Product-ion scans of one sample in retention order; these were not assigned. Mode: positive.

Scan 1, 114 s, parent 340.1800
strong (>30%): 86.0967 110.0720 155.0943 249.0999 288.1089 323.1469
medium (5-30%): 147.0756 244.1298 266.1263 305.1369

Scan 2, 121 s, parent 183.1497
strong (>30%): 97.9704 113.9633
medium (5-30%): 86.0966 92.0580 98.9670 105.0324 110.0708 118.9425 126.9669 135.0831

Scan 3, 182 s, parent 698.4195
strong (>30%): 183.1530 211.1483 217.1223 312.1969 318.1711 528.3115
medium (5-30%): 268.1703 294.1857 383.2340 482.3052

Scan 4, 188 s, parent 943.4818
strong (>30%): 284.1268 397.2115 496.2810 730.3686 731.3714 943.4807
medium (5-30%): 369.2168 610.3245 625.3240 709.3941

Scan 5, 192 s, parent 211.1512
strong (>30%): 98.0632 114.0949 138.1328 154.0792 211.1514
medium (5-30%): 127.0913 139.1351 153.0710 155.1597 183.1545

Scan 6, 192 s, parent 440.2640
strong (>30%): 110.0752 129.1068 147.0824 183.1546 197.1344 211.1515 229.1641 244.1364 244.1749 334.1859

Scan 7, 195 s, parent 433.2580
strong (>30%): 263.1477
medium (5-30%): 141.1067 143.1227 264.1502
weak (<5%): 110.0754 120.0846 166.0922 171.1179 217.1401 334.1846

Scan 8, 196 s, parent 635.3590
strong (>30%): 217.1277 314.1812
medium (5-30%): 196.0671 211.1510 245.1363 277.0938 296.1689 315.1839 360.2029 419.2410

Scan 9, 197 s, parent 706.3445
strong (>30%): 428.2271
medium (5-30%): 213.1308 226.1254 251.1284 279.1238 298.1844 331.1712 397.2560 429.2295 496.3270

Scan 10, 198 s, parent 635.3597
strong (>30%): 217.1281 314.1818
medium (5-30%): 196.0669 245.1361 277.0934 296.1707 315.1832 360.2026 391.2460 419.2415

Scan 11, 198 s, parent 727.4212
strong (>30%): 284.1343 397.2214 514.3051
medium (5-30%): 155.0873 186.1304 256.1376 285.1364 369.2254 398.2238 515.3070

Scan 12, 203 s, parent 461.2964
strong (>30%): 263.1444 360.1985
medium (5-30%): 110.0743 126.0577 169.1372 197.1331 223.1602 229.1592 264.1479 361.2011

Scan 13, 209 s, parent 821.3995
strong (>30%): 527.2911
medium (5-30%): 226.1219 295.1154 323.1762 328.1708 392.1705 428.2191 430.2360 528.2933 821.3991

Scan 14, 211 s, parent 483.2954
strong (>30%): 215.1433
medium (5-30%): 86.0984 126.0573 183.1533 211.1485 216.1466 294.1856 308.2020 391.2401 409.2520

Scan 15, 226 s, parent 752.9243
strong (>30%): 215.1403 229.1557 340.1627 453.2462
medium (5-30%): 216.1425 226.1200 316.1878 344.1822 638.3517 653.3630

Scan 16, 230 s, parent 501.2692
strong (>30%): 116.0735 120.0830 136.0781 155.0857 173.1316 183.1524 213.0922 229.1022 230.1183 233.1332

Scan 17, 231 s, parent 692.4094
strong (>30%): 169.1374 183.1536 215.1431 223.1601 229.1590 251.1545 263.1434 272.1661
medium (5-30%): 211.1479 213.1274

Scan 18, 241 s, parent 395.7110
strong (>30%): 110.0725 116.0708 120.0808 136.0756 155.0833 217.1354 229.1561 233.1314 245.1302 261.1280

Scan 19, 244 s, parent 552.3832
strong (>30%): 183.1525 211.1476 229.1586
medium (5-30%): 212.1512 230.1180 230.1611 244.1331 324.2318 342.2422 552.3817

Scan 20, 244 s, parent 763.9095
strong (>30%): 244.1333
medium (5-30%): 147.0793 217.1375 229.1584 230.1171 245.1349 326.2112 337.2280 365.2233 656.3346

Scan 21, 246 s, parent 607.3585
strong (>30%): 217.1423 230.1230 337.2362
medium (5-30%): 136.0816 155.0886 183.1570 185.1726 213.0955 245.1382 365.2327

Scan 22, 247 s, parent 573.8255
strong (>30%): 171.1537 199.1484 217.1384 426.2267 474.7551 475.2559
medium (5-30%): 245.1331 426.7279 475.7572 508.2534

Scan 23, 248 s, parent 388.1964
strong (>30%): 120.0828 171.1482 177.1008 217.1322 282.0715 297.1425 300.1008 320.1451 346.6703 368.6691

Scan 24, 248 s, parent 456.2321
strong (>30%): 136.0755
medium (5-30%): 110.0708 137.0774 155.0829 229.1541 235.1431 292.1265 393.1867 405.2057 439.1926

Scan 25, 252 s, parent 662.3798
strong (>30%): 245.1171
medium (5-30%): 199.1106 246.1199 297.1916 298.1794 342.1852 397.2491 455.2700 496.3183 583.3298

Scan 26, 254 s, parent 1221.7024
strong (>30%): 583.3289 827.4372 828.4413 1221.6992
medium (5-30%): 230.1158 367.2783 455.2670 926.5057 977.5940 978.5966

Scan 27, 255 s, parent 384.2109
strong (>30%): 84.0783 110.0711 120.0803 125.0705 129.1013 155.0893 207.1107 215.1355
medium (5-30%): 116.0729 266.1623

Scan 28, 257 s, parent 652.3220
strong (>30%): 101.0725 110.0707 183.1475 215.1367 217.1310 229.1535 230.1130 244.1293 266.1241 331.1573

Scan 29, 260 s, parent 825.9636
strong (>30%): 227.1043 230.1154 296.1993 344.1837 583.3275 725.4227
medium (5-30%): 197.1304 199.1096 345.1862 707.4114

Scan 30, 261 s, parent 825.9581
strong (>30%): 227.1026 230.1148 344.1808 583.3221 725.4163
medium (5-30%): 197.1284 199.1084 229.1164 296.1956 331.1601

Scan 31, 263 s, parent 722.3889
strong (>30%): 169.1324 171.1109 197.1275 199.1054 229.1524 296.1933 298.1730 344.1770 397.2387 428.2076

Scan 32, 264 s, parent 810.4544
strong (>30%): 263.1361 360.1875
medium (5-30%): 197.1259 200.1382 228.1328 229.1503 264.1378 308.1922 361.1909 638.3437

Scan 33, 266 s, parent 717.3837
strong (>30%): 169.1334 245.1131 310.1385 381.2112 409.2064 508.2733 583.3204
medium (5-30%): 342.1804 455.2633 584.3228

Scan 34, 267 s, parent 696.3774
strong (>30%): 200.1353 245.1092 583.3110
medium (5-30%): 120.0790 195.1092 246.1124 342.1734 428.2047 455.2550 638.3336

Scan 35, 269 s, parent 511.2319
strong (>30%): 227.1082 255.1012
medium (5-30%): 130.0597 228.1117 229.1437 256.1049 283.0944 284.0979
weak (<5%): 129.0964 229.1122

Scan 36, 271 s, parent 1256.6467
strong (>30%): 245.1031 583.2975 653.3344 827.3958 828.3964
medium (5-30%): 342.1654 584.3049 654.3329 926.4551 1032.5623

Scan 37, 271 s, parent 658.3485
strong (>30%): 183.1421 217.1228 244.1193 245.1035
medium (5-30%): 120.0766 229.1455 341.1664 342.1670 455.2492 583.2996

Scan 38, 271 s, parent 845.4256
strong (>30%): 245.1042 843.3665
medium (5-30%): 229.1434 246.1058 326.1917 344.1658 455.2436 583.2975 638.3163 827.3904

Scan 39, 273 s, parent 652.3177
strong (>30%): 244.1251
medium (5-30%): 110.0690 120.0799 147.0752 195.1116 226.1164 245.1260 266.1211 309.1760 428.2076

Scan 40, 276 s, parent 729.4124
strong (>30%): 199.1075 200.1384 227.1024 342.1815 344.1813 455.2634 583.3197 638.3473
medium (5-30%): 120.0809 228.1346

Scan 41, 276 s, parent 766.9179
strong (>30%): 169.1339 227.1020 310.1400 344.1808 381.2117 409.2056 455.2641 508.2738 583.3196
medium (5-30%): 509.2778

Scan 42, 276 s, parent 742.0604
strong (>30%): 200.1391 229.1532 666.3502
medium (5-30%): 155.1187 183.1116 183.1491 211.1409 227.1008 666.0135 666.6851

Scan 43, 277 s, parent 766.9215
strong (>30%): 169.1340 199.1091 227.1024 310.1392 342.1810 344.1812 381.2134 409.2063 508.2767 583.3262

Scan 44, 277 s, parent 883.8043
strong (>30%): 115.0896 226.1189 227.1030 229.1525 340.1612 344.1807 453.2432
medium (5-30%): 173.1282 211.1453 425.2508

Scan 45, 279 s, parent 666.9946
strong (>30%): 147.0759 244.1297 341.1813
medium (5-30%): 120.0799 229.1552 235.1173 245.1320 252.1355 342.1852 413.1577

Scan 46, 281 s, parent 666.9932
strong (>30%): 244.1284 341.1805
medium (5-30%): 120.0797 195.1116 199.1068 213.0878 229.1527 243.1296 278.1494 326.1666

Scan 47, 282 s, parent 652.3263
strong (>30%): 120.0805 195.1113 217.0797 226.1183 244.1304 266.1253 331.1610 363.1754 428.2118 429.2135

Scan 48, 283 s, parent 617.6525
strong (>30%): 110.0719 229.1549 244.1312 266.1262 296.1578 315.1565 341.1817
medium (5-30%): 147.0773 363.1806 420.2249

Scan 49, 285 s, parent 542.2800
strong (>30%): 116.0731 129.1015 136.0766 183.1493 213.0876 229.1554 245.1308 312.1577 337.2212 539.2744

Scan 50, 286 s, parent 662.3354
strong (>30%): 244.1297 278.1476 341.1840
medium (5-30%): 147.0782 269.1082 296.1623 342.1876 380.6714 395.2294 397.1650

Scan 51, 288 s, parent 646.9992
strong (>30%): 120.0818 155.0937 195.1130 226.1186 266.1255 278.1515 296.1637 331.1631 363.1799 428.2156

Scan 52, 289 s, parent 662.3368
strong (>30%): 120.0816 244.1307 341.1841
medium (5-30%): 110.0727 147.0787 229.1543 235.1206 269.1067 296.1621 395.2313

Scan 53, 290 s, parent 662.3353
strong (>30%): 244.1301 341.1834
medium (5-30%): 120.0813 147.0780 235.1194 245.1329 269.1073 278.1498 296.1646 363.1767

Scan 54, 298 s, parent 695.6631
strong (>30%): 226.1168 278.1451 323.1688 331.1570 388.1638 428.2086 429.2106
medium (5-30%): 120.0792 195.1111 296.1557

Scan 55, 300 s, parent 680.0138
strong (>30%): 183.1485 211.1433 325.1256 326.1298 353.1216
medium (5-30%): 229.1507 323.1691 326.2061 327.2055 354.1235

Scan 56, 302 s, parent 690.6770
strong (>30%): 120.0813 226.1204 269.1065 323.1696 331.1605 428.2156
medium (5-30%): 195.1144 278.1508 380.1726 397.1656

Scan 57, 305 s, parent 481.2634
strong (>30%): 110.0717 481.2642
medium (5-30%): 116.0704 129.1063 136.0770 172.0951 229.1532 252.1516 266.1269 314.1381

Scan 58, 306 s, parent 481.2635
strong (>30%): 481.2644
medium (5-30%): 84.0814 120.0864 129.1018 155.0940 166.1100 183.1505 195.1392 268.1092 314.6588

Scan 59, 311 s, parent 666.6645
strong (>30%): 147.0761 244.1292 341.1835
medium (5-30%): 211.1456 245.1293 266.1238 278.1514 296.1606 388.1752 395.2299

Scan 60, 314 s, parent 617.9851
strong (>30%): 110.0708 147.0778 244.1299 266.1250 341.1806
medium (5-30%): 120.0820 278.1502 296.1625 342.1829 419.7171

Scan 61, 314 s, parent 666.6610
strong (>30%): 120.0815 244.1295 278.1477 296.1604 341.1816 388.1690
medium (5-30%): 147.0760 245.1278 363.1827 395.2333

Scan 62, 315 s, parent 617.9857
strong (>30%): 120.0819 244.1299 341.1802
medium (5-30%): 167.1180 195.1146 245.1326 266.1272 278.1524 363.1790 419.7186

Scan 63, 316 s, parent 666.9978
strong (>30%): 120.0814 229.1536 244.1294 278.1519 341.1819
medium (5-30%): 129.0999 296.1647 342.1829 388.1697 388.6704

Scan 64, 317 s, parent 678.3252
strong (>30%): 183.1504 211.1447 258.0507 325.1307 326.2068 353.1257
medium (5-30%): 116.0720 229.1576 326.1325 450.1774

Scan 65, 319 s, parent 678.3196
strong (>30%): 116.0694 183.1480 211.1430 258.0507 325.1265 353.1216
medium (5-30%): 229.1526 326.1309 326.2060 354.1250

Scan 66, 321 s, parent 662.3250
strong (>30%): 120.0789 244.1266 341.1776
medium (5-30%): 147.0746 235.1139 269.1039 278.1447 342.1761 380.1661 485.7263

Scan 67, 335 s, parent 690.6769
strong (>30%): 120.0806 226.1197 235.1270 278.1523 323.1715 331.1597 380.1737 428.2151 429.2156 623.8076

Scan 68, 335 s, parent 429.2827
strong (>30%): 429.2822
medium (5-30%): 110.0712 129.1023 132.0788 157.1143 183.1487 204.1369 235.1174 387.2377 388.2390

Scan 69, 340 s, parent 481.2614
strong (>30%): 110.0711 481.2637
medium (5-30%): 117.0566 158.0426 166.0891 172.1019 229.1549 271.0427 375.4088 381.1422

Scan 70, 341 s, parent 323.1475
strong (>30%): 251.1246 323.1471
medium (5-30%): 82.0634 127.0113 130.0847 154.0968 163.1122 168.1217 252.1281 315.9510

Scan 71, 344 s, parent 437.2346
strong (>30%): 437.2354
medium (5-30%): 111.1163 112.0885 114.1074 172.0939 233.0940 251.1470 303.9407 322.1661 362.0494

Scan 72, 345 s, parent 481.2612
strong (>30%): 481.2621
medium (5-30%): 110.0694 129.1015 159.1214 171.1194 212.1001 287.0981 411.7503 463.1865 479.2462

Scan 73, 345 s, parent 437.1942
strong (>30%): 84.0806 116.0736 129.1008 183.1510 199.0679 227.0923 235.1332 239.1541 346.9601 435.1660

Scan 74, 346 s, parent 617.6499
strong (>30%): 120.0821 244.1301 266.1247 341.1829 363.1744
medium (5-30%): 110.0714 235.1197 278.1474 342.1864 395.2251

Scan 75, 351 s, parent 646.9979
strong (>30%): 120.0809 212.1397 235.1207 249.0994 266.1264 278.1515 296.1602 331.1612 363.1779 428.2140

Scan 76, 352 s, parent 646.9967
strong (>30%): 110.0720 198.1243 226.1179 235.1173 266.1237 323.1722 331.1620 363.1790 428.2135 628.3019

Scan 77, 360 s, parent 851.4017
strong (>30%): 437.1962
medium (5-30%): 129.1008 206.1620 228.1055 269.1163 326.2314 334.8396 361.1327 438.2017 439.1979

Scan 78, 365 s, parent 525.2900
strong (>30%): 525.2902
medium (5-30%): 86.0950 172.0986 213.0886 266.1280 267.1339 280.1472 286.1175 315.1457 419.2022

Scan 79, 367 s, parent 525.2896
strong (>30%): 525.2881
medium (5-30%): 83.0640 172.0950 249.1206 259.1367 280.1441 283.0880 314.1531 414.1743 415.9034

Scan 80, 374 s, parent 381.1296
strong (>30%): 381.1299
medium (5-30%): 132.0800 203.0271 208.0484 249.9328 252.1216 267.0887 284.9873 319.0562 343.1852

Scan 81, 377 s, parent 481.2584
strong (>30%): 481.2606
medium (5-30%): 110.0718 158.0819 172.0958 181.0648 184.0713 229.1195 249.0504 249.1476 302.1472

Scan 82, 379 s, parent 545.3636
strong (>30%): 545.3634
medium (5-30%): 89.0597 97.0677 129.1066 141.1067 249.1154 317.1346 323.1558 335.1516 543.2664

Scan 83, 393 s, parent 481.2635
strong (>30%): 481.2601
medium (5-30%): 139.0929 177.9837 185.1158 211.1510 217.1168 236.1720 254.0989 266.1177 422.2503

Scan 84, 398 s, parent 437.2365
strong (>30%): 437.2361
medium (5-30%): 62.0538 84.0874 158.0847 170.0780 236.0926 241.1838 257.1017 294.1406 389.1617

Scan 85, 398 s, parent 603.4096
strong (>30%): 603.4088
medium (5-30%): 183.1494 195.0434 270.9843 334.8085 429.1569 548.8119 556.2645 561.3534 601.2587

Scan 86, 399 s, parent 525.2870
strong (>30%): 525.2894
medium (5-30%): 108.0409 110.0627 162.1039 207.0494 209.1427 213.0879 223.1589 311.1774 415.2745

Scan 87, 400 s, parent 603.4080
strong (>30%): 603.4070
medium (5-30%): 142.0815 167.8714 172.0983 213.0125 336.2141 345.0186 601.1500 601.2598 601.3076

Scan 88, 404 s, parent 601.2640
strong (>30%): 601.2630
medium (5-30%): 198.9643 228.9729 270.9886 345.0262
weak (<5%): 70.0387 314.0737 343.1592 376.2584 417.4935

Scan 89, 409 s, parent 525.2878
strong (>30%): 525.2886
medium (5-30%): 129.1093 158.1225 172.0936 184.0712 186.1156 193.1473 199.0680 281.0758 322.2706

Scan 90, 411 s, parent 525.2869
strong (>30%): 525.2885
medium (5-30%): 86.0967 86.8786 150.0594 167.1067 172.0943 191.0259 227.2078 351.0971 407.0847

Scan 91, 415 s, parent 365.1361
strong (>30%): 365.1342
medium (5-30%): 93.0832 136.9308 174.0992 181.1057 194.1071 257.9986 275.2014 325.1457 325.2077

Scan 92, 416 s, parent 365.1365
strong (>30%): 365.1380
medium (5-30%): 101.9474 105.0357 147.0792 171.0439 181.1243 202.0292 281.9961 325.2098 363.1534

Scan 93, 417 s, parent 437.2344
strong (>30%): 437.2360
medium (5-30%): 117.0715 149.0675 172.1003 197.1290 209.1170 212.1374 244.1257 399.2219 421.2198

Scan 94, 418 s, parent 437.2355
strong (>30%): 437.2369
medium (5-30%): 104.9925 182.0484 205.0921 227.1299 232.8392 301.1747 327.1138 336.3238 348.3536

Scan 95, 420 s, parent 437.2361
strong (>30%): 437.2374
medium (5-30%): 105.0741 119.0848 139.0394 140.0708 159.9677 207.1042 209.0856 215.0223 294.1550

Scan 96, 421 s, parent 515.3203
strong (>30%): 515.3208
medium (5-30%): 185.0404 188.1405 217.1394 234.1541 262.1409 280.1536 298.1731
weak (<5%): 207.1434 235.1328

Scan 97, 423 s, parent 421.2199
strong (>30%): 421.2208
medium (5-30%): 101.0622 115.0563 130.0891 147.9628 149.0286 188.0728 242.1171 349.2015 357.0852

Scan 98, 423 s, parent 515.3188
strong (>30%): 515.3182
medium (5-30%): 100.0595 113.0735 233.1905 233.2214 234.1439 252.1317 273.0980 291.2278 331.2176

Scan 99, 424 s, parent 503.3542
strong (>30%): 503.3553
medium (5-30%): 211.1223
weak (<5%): 151.0812 157.0120 165.0989 175.0918 185.0970 224.0784 263.1999 319.0780

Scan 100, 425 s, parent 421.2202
strong (>30%): 421.2194
medium (5-30%): 98.0595 144.0671 170.0913 202.1021 240.0835 315.2023 329.1773 335.2005 387.8462

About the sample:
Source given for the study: environmental samples
Acquired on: maXis
Preparation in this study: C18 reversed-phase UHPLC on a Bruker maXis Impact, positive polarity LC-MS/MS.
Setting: cave
Material: bacterial isolate
Project: Cave Bacteria Metabolic Profiling
Accession: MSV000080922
